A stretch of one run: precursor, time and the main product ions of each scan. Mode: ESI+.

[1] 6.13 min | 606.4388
top [over 70%]: 322.165, 276.159. high [30 to 70%]: 434.291, 547.269, 258.148, 217.123, 606.437. mid [10 to 30%]: 304.153, 548.273, 323.168, 233.128, 235.133, 336.186, 461.229, 277.163, 435.294, 460.232, 216.142, 189.130, 493.410, 363.269, 206.120. low [up to 10%]: 335.274, 259.155, 305.160, 190.125, 494.408, 308.153, 322.130, 409.277, 515.355, 459.225, 234.153, 546.426, 251.142, 262.147.

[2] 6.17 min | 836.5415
top [over 70%]: 403.150, 494.192. high [30 to 70%]: 462.166. mid [10 to 30%]: 495.195, 404.154, 343.129, 463.169, 416.160, 681.446, 434.171. low [up to 10%]: 327.133, 388.167, 682.452, 526.221, 325.117, 371.124, 444.155, 97.101, 418.176, 83.086, 344.133, 403.100, 466.199, 111.117, 405.158, 496.198, 417.167, 403.077, 435.183, 295.113, 476.191, 421.170, 494.087, 375.163, 168.104, 527.233.

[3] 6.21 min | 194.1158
top [over 70%]: 194.117. high [30 to 70%]: 135.044. low [up to 10%]: 136.047, 89.060, 107.050, 95.050, 178.051.

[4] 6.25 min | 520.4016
top [over 70%]: 250.144. high [30 to 70%]: 520.400. mid [10 to 30%]: 278.138, 191.107, 232.133, 251.147, 149.096, 190.123, 296.148, 408.276. low [up to 10%]: 163.114, 209.120, 208.136, 279.147, 250.120, 173.098, 192.112, 447.353, 232.113, 121.102, 131.087, 81.071, 219.103, 237.114, 252.153, 409.281, 188.108, 363.174, 369.715, 107.086, 133.102, 233.142, 152.108, 207.178, 325.122, 203.824.

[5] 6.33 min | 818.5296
top [over 70%]: 508.208. high [30 to 70%]: 509.210, 420.193. mid [10 to 30%]: 476.183, 448.189, 480.214. low [up to 10%]: 102.068, 472.186, 117.091, 477.186, 421.203, 449.193, 313.118, 341.150, 180.104, 89.061, 490.206, 204.069, 430.184, 376.209, 309.128, 97.102, 524.213, 83.086, 168.109, 87.045, 146.095, 269.132, 80.055, 440.169, 190.121, 494.197, 133.087, 124.082, 473.194, 95.086.

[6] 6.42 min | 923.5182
top [over 70%]: 645.220, 613.193. high [30 to 70%]: 614.198, 646.221. mid [10 to 30%]: 647.220, 585.203, 615.198, 586.211. low [up to 10%]: 631.213, 445.169, 117.092, 587.218, 95.086, 80.055, 102.068, 355.076, 145.102, 569.209, 697.685, 87.045, 115.077, 580.755, 396.245, 826.392, 632.221, 89.060, 279.160, 347.792, 212.135, 221.049, 194.082, 124.082, 147.084, 81.071.

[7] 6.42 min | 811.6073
top [over 70%]: 362.160, 380.171. high [30 to 70%]: 316.154, 436.233, 288.159. mid [10 to 30%]: 381.174, 334.165, 363.164, 272.164, 290.174, 117.091, 270.148, 102.068, 298.143, 146.094, 344.151, 534.198, 244.170, 168.109, 124.082, 242.158. low [up to 10%]: 89.061, 338.166, 179.072, 87.045, 437.245, 318.175, 243.141, 175.135, 447.354, 300.163, 80.055, 317.161, 345.157, 492.300, 274.147.

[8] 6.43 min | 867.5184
top [over 70%]: 799.534. high [30 to 70%]: 800.537. mid [10 to 30%]: 521.310, 519.293, 801.541. low [up to 10%]: 117.092, 95.087, 522.320, 299.076, 520.302, 81.070, 91.040, 85.029, 109.102, 259.081, 243.087, 185.045, 89.060, 102.068, 93.071, 87.045, 97.029, 476.493, 812.225, 518.681, 90.001, 135.970, 91.056, 117.016, 83.086, 106.008, 227.028, 80.055, 123.083.

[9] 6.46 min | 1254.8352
top [over 70%]: 259.169. mid [10 to 30%]: 260.173, 219.102, 219.174, 203.110. low [up to 10%]: 163.041, 218.079, 186.165, 191.898, 376.770, 217.162, 401.046, 270.809, 384.182, 396.791, 292.969, 91.924, 77.956.

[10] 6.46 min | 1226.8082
top [over 70%]: 259.169. mid [10 to 30%]: 260.172, 203.107. low [up to 10%]: 219.175, 217.159, 219.102, 204.113, 188.083, 163.112, 161.096, 220.178, 447.348, 275.163.

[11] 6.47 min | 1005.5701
top [over 70%]: 937.586. high [30 to 70%]: 938.590. mid [10 to 30%]: 681.346, 939.597, 659.363. low [up to 10%]: 405.145, 682.363, 421.138, 519.296, 937.411, 660.376, 497.315, 91.040, 95.086, 347.100, 97.029, 699.364, 85.029, 81.070, 775.565, 667.749, 696.257, 294.882, 256.868, 329.214, 250.075, 220.170.

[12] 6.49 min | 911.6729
top [over 70%]: 378.191. high [30 to 70%]: 314.175, 332.185, 360.181. mid [10 to 30%]: 379.195, 396.202, 296.165, 342.170. low [up to 10%]: 286.184, 268.174, 420.210, 315.183, 333.194, 438.219, 117.092, 361.186, 378.147, 305.178, 447.355, 81.071, 316.194, 343.176, 87.045, 508.330, 297.171, 397.208, 95.086, 287.167, 109.102, 177.093, 421.209, 274.184, 324.164, 227.810, 243.786, 89.060.

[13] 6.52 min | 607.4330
top [over 70%]: 607.433. mid [10 to 30%]: 329.213. low [up to 10%]: 547.279, 414.430, 247.898, 168.813, 106.007, 101.983.

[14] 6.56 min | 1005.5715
top [over 70%]: 937.586. high [30 to 70%]: 938.588. mid [10 to 30%]: 939.595, 681.345, 659.359. low [up to 10%]: 837.524, 405.143, 682.361, 519.301, 660.366, 437.200, 347.101, 85.029, 81.071, 97.029, 497.315, 365.107, 695.246, 677.035, 421.135, 313.240, 438.199, 510.384, 520.304, 892.677, 270.019, 201.113.

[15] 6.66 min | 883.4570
top [over 70%]: 883.461, 605.237. high [30 to 70%]: 329.027. mid [10 to 30%]: 270.986, 606.238, 323.195. low [up to 10%]: 330.037, 288.999, 198.967, 607.254, 117.092, 324.201, 83.086, 95.086, 81.071, 286.984, 253.233, 577.466, 182.971, 87.045.

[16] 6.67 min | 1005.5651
top [over 70%]: 937.586, 938.586. mid [10 to 30%]: 681.358, 659.375. low [up to 10%]: 939.612, 405.145, 886.614, 682.359, 381.070, 320.920, 79.942, 801.977, 121.981, 219.769, 95.086, 97.029.

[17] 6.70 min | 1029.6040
top [over 70%]: 281.128. high [30 to 70%]: 253.101. mid [10 to 30%]: 253.137, 299.138, 282.131, 162.057. low [up to 10%]: 254.104, 381.162, 300.146, 281.100, 297.127, 225.105, 363.147, 254.140, 357.112, 641.264, 284.118, 669.259, 383.092, 108.082, 194.083, 146.062, 670.269, 520.184, 687.261, 285.125, 637.247, 81.071, 335.147, 1019.132, 97.102, 270.138, 279.115, 278.779, 225.142, 98.974.

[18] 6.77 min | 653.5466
top [over 70%]: 264.123, 282.133. high [30 to 70%]: 192.138. mid [10 to 30%]: 190.123, 236.128, 265.126, 163.112, 283.137. low [up to 10%]: 218.118, 107.049, 165.128, 193.142, 168.102, 150.091, 447.346, 121.065, 238.144, 254.139, 191.126, 262.107, 191.106, 237.132, 219.121, 246.112, 164.115, 448.349, 209.117, 208.133, 220.133, 263.110, 145.101, 220.097, 266.128, 345.145, 281.122.

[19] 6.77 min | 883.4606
top [over 70%]: 883.462, 605.236. high [30 to 70%]: 329.027, 606.241. mid [10 to 30%]: 775.539, 776.534, 270.986, 777.556, 323.201. low [up to 10%]: 607.260, 117.092, 519.304, 330.036, 547.245, 594.282, 81.071, 109.102, 703.826, 540.187, 330.830.

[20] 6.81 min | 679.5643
top [over 70%]: 264.123, 282.133. high [30 to 70%]: 192.138. mid [10 to 30%]: 190.122, 265.126, 236.129, 283.136. low [up to 10%]: 163.112, 495.268, 218.118, 607.403, 107.050, 165.129, 447.356, 264.097, 439.211, 551.339, 150.093, 238.146, 193.143, 168.105, 383.146, 121.066, 237.134, 608.411, 146.095, 254.140, 85.102, 89.060, 191.108, 440.209, 657.688, 124.081, 117.092, 220.135, 109.102.

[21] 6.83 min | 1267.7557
top [over 70%]: 219.174. high [30 to 70%]: 1200.781, 1199.769. low [up to 10%]: 117.092, 955.414, 278.276, 220.180, 133.087, 306.893.

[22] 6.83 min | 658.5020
top [over 70%]: 658.501. mid [10 to 30%]: 227.091, 546.377. low [up to 10%]: 547.379, 434.252, 269.101, 181.088, 209.083, 223.100, 153.093, 228.097, 435.258, 137.061, 225.116, 227.071, 322.131, 416.248, 89.060, 199.098, 179.107, 548.384, 135.081, 447.356, 225.078, 270.106, 195.103, 137.097, 119.087, 177.093, 521.562, 304.117, 383.220, 148.880.

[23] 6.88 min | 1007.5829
top [over 70%]: 939.602. high [30 to 70%]: 940.606, 318.160. mid [10 to 30%]: 308.139, 683.363, 659.372, 699.279. low [up to 10%]: 290.169, 941.622, 977.575, 405.141, 938.588, 319.148, 336.175, 292.184, 521.320, 934.214, 684.374, 290.136, 660.382, 97.029, 497.315, 351.174, 243.086, 350.189, 85.029, 99.955, 255.256, 81.070, 89.061, 211.099.

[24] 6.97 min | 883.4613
top [over 70%]: 883.462, 605.236. high [30 to 70%]: 329.027, 270.986. mid [10 to 30%]: 606.240, 323.201, 814.527, 288.999. low [up to 10%]: 815.525, 311.114, 587.220, 607.253, 133.087, 89.060, 198.968, 286.982, 95.086, 115.076, 117.092, 87.045, 309.101, 324.205, 816.560, 356.958, 280.015, 314.364.

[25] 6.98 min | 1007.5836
top [over 70%]: 939.601. high [30 to 70%]: 940.605. mid [10 to 30%]: 683.374. low [up to 10%]: 659.367, 941.615, 938.606, 702.085, 444.110, 797.946, 406.189, 533.988, 821.516, 180.819, 118.056, 155.175.

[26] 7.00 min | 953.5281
top [over 70%]: 588.221. high [30 to 70%]: 589.223, 406.186, 675.229. mid [10 to 30%]: 615.209, 676.231, 560.225, 587.215, 616.211, 643.203, 590.223, 455.172, 483.164, 644.206, 388.174, 539.191, 407.190, 342.170, 555.188, 556.192, 515.191. low [up to 10%]: 537.174, 538.183, 674.221, 314.174, 647.233, 561.226, 360.180, 456.173, 296.164, 487.201, 629.226, 617.214, 335.258, 370.164, 484.168.

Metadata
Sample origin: Zea mays with Bacillus subtilis
Instrument: Q-Exactive
Preparation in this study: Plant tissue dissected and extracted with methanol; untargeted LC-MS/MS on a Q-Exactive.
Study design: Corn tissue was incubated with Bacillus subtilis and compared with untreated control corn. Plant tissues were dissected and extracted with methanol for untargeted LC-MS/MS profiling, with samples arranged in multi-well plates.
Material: corn plant tissue
Treatment: Bacillus subtilis inoculation
Extract: methanol
Study: Corn-Bacillus Interaction V
Tags: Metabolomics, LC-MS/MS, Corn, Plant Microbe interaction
